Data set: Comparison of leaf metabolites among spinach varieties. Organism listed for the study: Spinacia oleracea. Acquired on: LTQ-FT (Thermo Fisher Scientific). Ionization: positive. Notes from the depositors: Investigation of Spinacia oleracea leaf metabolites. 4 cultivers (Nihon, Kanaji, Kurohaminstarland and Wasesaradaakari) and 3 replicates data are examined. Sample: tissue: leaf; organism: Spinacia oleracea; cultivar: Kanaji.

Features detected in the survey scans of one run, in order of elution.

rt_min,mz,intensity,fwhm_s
18.69,1043.055,1.2e6,9
18.69,1177.774,1.1e5,7
18.69,1127.311,8.7e4,9
18.69,792.529,6.9e4,9
18.69,634.024,5.8e4,9
18.69,565.249,5.2e4,11
18.72,420.186,7.5e4,9
18.77,1081.730,6.6e4,9
18.77,374.144,6.2e4,9
18.77,1082.397,5.7e4,7
18.93,1024.713,7.2e4,9
18.96,380.032,6.5e4,39
19.01,759.197,6.7e4,7
19.05,1002.040,1.5e5,9
19.05,1002.373,1.1e5,11
19.05,1001.372,9.9e4,9
19.08,1019.380,1.9e5,8
19.08,469.191,1.1e5,8
19.08,486.218,7.6e4,8
19.12,394.605,1.0e5,9
19.15,789.207,5.5e6,9
19.15,376.038,2.4e5,70
19.15,790.197,2.0e5,8
19.15,235.180,1.3e5,45
19.15,394.595,1.2e5,9
19.15,808.183,9.0e4,9
19.15,394.599,8.1e4,9
19.15,394.609,5.2e4,6
19.18,963.693,1.7e5,9
19.18,964.026,1.3e5,9
19.18,964.360,7.6e4,9
19.23,982.364,8.7e5,8
19.23,982.310,1.3e5,8
19.23,982.032,9.4e4,8
19.26,981.699,1.3e5,10
19.29,1000.371,1.6e6,8
19.29,1000.317,2.3e5,8
19.29,760.267,1.5e5,10
19.29,1000.734,1.5e5,6
19.29,1006.048,1.4e5,8
